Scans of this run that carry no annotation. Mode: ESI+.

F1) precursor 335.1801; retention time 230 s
**large (>50%)** 335.182
**small (<10%)** 95.015	107.085	123.076	137.097	159.811	163.108	201.051	207.070	207.131	211.131	230.827	242.114	243.104	263.108	266.153	311.092	327.107	328.188	331.019	333.168	333.204

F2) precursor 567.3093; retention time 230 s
**large (>50%)** 177.052	285.105	307.146	565.308
**medium (10-50%)** 107.081	125.082	127.110	155.108	199.091	221.090	223.096	248.107	285.152	293.102	293.177	297.153	335.176	351.183	451.227	480.257	486.694	564.294

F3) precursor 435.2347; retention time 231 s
**large (>50%)** 435.238
**medium (10-50%)** 161.166	172.072	189.134	200.104	213.109	217.149	220.132	221.078	233.075	235.080	237.111	245.139	253.113	269.074	286.067	373.205	396.205	399.195	419.240	433.220	433.256

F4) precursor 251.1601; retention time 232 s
**large (>50%)** 251.162
**small (<10%)** 80.056	97.066	101.057	107.091	109.066	114.950	123.043	145.106	147.116	149.060	153.123	173.092	209.110	209.153	215.172	216.058	233.026	233.154	234.125	234.155	239.121

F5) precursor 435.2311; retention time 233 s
**large (>50%)** 435.234
**medium (10-50%)** 99.050	111.082	123.047	158.089	167.108	171.096	175.074	179.069	209.084	233.079	260.038	319.149	323.128	361.067	385.215	417.228	419.240	419.295	433.200	433.227	433.256

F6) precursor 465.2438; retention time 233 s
**large (>50%)** 463.228	463.269	465.245
**medium (10-50%)** 151.109	179.069	199.093	233.011	233.083	238.152	247.095	251.159	265.147	267.148	270.141	297.184	307.101	343.202	375.216	393.218	417.147	433.140	447.198

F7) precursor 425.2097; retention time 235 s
**large (>50%)** 425.213
**medium (10-50%)** 98.103	123.043	153.088	166.100	177.052	189.073	205.123	231.114	243.128	273.137	281.117	283.043	305.154	313.217	350.194	355.191	360.949	406.268	410.215	423.202	423.229

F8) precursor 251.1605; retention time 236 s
**large (>50%)** 251.162
**medium (10-50%)** 233.114
**small (<10%)** 84.013	105.066	107.078	111.080	125.093	135.117	151.062	151.984	163.146	168.922	187.095	198.139	208.137	210.035	233.149	235.085	235.149	235.183	241.108	247.041

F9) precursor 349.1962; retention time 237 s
**large (>50%)** 349.196
**medium (10-50%)** 95.050	127.087	145.099	149.084	157.101	159.114	195.137	207.104	213.047	219.166	225.075	233.110	234.097	242.089	247.078	272.046	307.303	331.178	333.170	333.218	347.190

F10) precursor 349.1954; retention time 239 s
**large (>50%)** 349.199
**medium (10-50%)** 113.058	121.103	169.119	175.075	177.047	181.046	209.120	217.131	222.089	223.141	233.093	233.120	235.095	249.086	251.130	291.159	307.199	312.228	313.203	331.190	347.203

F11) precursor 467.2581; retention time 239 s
**large (>50%)** 465.244	467.260
**medium (10-50%)** 81.069	107.044	121.103	223.090	243.132	251.125	251.212	276.151	277.135	291.157	321.159	335.177	349.172	351.132	367.213	379.199	394.233	449.259	455.193	465.199

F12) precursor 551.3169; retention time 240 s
**large (>50%)** 551.319
**medium (10-50%)** 242.124	253.103	279.151	297.129	351.209	397.145	418.240	532.189	533.307	546.270	549.265	549.306
**small (<10%)** 131.088	157.124	262.117	286.081	306.187	337.107	352.180	371.168	482.249

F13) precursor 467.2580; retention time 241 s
**large (>50%)** 251.127	465.280	467.263
**medium (10-50%)** 99.084	100.051	101.070	125.100	188.097	232.142	252.130	261.107	265.140	274.050	293.136	300.157	315.088	319.209	324.217	349.150	391.206	464.292	465.250

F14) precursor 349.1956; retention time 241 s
**large (>50%)** 349.196
**medium (10-50%)** 99.046	99.082	107.085	118.071	123.043	149.128	161.057	193.125	197.058	215.108	230.117	236.103	250.090	265.143	268.164	305.134	313.140	321.144	333.205	347.151	347.176

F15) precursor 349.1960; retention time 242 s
**large (>50%)** 349.198
**small (<10%)** 93.078	98.105	107.083	125.990	127.074	151.072	156.112	158.126	159.094	163.078	225.010	242.117	245.079	251.124	255.059	275.202	296.158	321.159	333.171	338.159	347.141

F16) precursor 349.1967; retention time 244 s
**large (>50%)** 349.199
**small (<10%)** 113.058	127.065	135.067	139.114	173.102	182.152	183.107	187.098	193.042	208.046	213.047	251.127	255.176	263.091	269.188	272.197	275.122	301.197	339.680	347.120	347.227

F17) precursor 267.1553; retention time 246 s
**large (>50%)** 267.157
**medium (10-50%)** 97.103	109.068	111.082	115.074	131.051	141.120	152.060	163.078	169.124	184.087	195.118	207.076	209.126	209.174	210.007	215.052	215.146	221.152	238.115	255.100	265.153

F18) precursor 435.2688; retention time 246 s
**large (>50%)** 435.272
**medium (10-50%)** 93.070	127.108	135.044	139.117	155.111	201.127	209.081	228.142	230.135	231.125	233.084	245.089	257.092	279.111	289.151	316.090	319.167	335.188	401.218	418.265	433.250

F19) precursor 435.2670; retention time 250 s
**large (>50%)** 435.271
**medium (10-50%)** 293.135	377.236	417.260	433.254
**small (<10%)** 109.064	119.049	141.054	147.027	150.136	155.068	178.055	227.142	233.088	243.138	249.146	264.126	291.195	307.150	319.163	384.203	433.216

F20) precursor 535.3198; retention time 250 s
**large (>50%)** 535.323
**medium (10-50%)** 99.080	163.073	165.129	167.069	203.103	217.040	221.102	223.135	231.084	247.165	261.125	291.098	323.149	327.661	347.220	386.169	393.241	450.248	451.343	533.186	533.304

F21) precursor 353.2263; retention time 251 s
**large (>50%)** 353.230
**medium (10-50%)** 351.214
**small (<10%)** 99.044	123.083	125.064	157.101	167.138	179.074	189.125	201.040	205.083	219.101	237.138	263.201	277.177	303.107	305.086	306.682	317.194	336.223	337.225	351.183

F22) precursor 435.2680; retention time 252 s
**large (>50%)** 435.271
**medium (10-50%)** 280.156	377.224	417.260	433.242
**small (<10%)** 99.044	168.074	173.133	177.060	178.087	195.134	226.089	231.150	235.097	249.105	249.177	251.082	335.198	340.708	388.143	401.240	409.256

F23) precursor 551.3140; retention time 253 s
**large (>50%)** 549.298	551.320
**medium (10-50%)** 137.062	167.064	176.088	181.046	239.093	281.154	295.206	318.181	335.182	337.109	345.174	349.204	433.236	440.723	455.154	485.165	533.274	535.327	542.078	549.389

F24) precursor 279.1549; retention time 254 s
**large (>50%)** 279.158
**medium (10-50%)** 97.023	99.079	120.086	123.078	161.054	172.082	189.095	195.098	203.058	208.083	208.112	209.874	219.063	237.169	243.150	251.089	259.210	260.211	261.224	263.055	265.039

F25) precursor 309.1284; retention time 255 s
**large (>50%)** 309.129
**medium (10-50%)** 99.043	117.091	149.098	151.114	249.177	266.179	275.199
**small (<10%)** 85.066	99.082	113.024	121.103	126.099	135.078	158.099	171.117	185.102	189.103	223.135	241.108	246.122	299.106

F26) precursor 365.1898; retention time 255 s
**large (>50%)** 167.068	184.076	193.120	223.079	259.165	363.182	363.218
**medium (10-50%)** 89.062	115.074	167.092	183.100	191.143	206.086	215.131	231.130	233.123	233.166	249.085	300.147	340.143	347.160	355.150

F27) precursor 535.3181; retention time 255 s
**large (>50%)** 533.306	535.326
**medium (10-50%)** 107.083	137.057	175.131	180.078	188.127	205.095	211.135	212.116	220.128	261.117	262.142	267.115	290.181	323.156	377.203	475.221	515.434	517.380	518.321	533.273

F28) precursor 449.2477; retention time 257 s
**large (>50%)** 245.139
**medium (10-50%)** 107.087	189.111	227.131	228.132	239.124	246.146	305.171	333.166	397.224	415.234	433.223	433.256	447.230	449.254
**small (<10%)** 121.072	147.121	193.065	245.088	344.162	387.101	416.238

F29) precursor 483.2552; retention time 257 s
**large (>50%)** 267.156
**medium (10-50%)** 95.089	101.072	145.027	150.053	173.131	184.072	193.124	209.087	215.149	221.115	223.132	225.019	270.125	274.119	284.164	299.133	333.175	441.222	447.114	449.277	481.287

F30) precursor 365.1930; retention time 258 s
**large (>50%)** 365.192
**medium (10-50%)** 110.063	123.043	173.034	174.081	191.190	198.068	209.136	217.040	225.108	235.131	242.183	245.067	245.145	249.149	264.168	266.182	287.136	289.063	347.140	356.138	363.210

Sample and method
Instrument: maXis
Run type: blank
Method: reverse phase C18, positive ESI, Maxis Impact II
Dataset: Lululemon clothes study
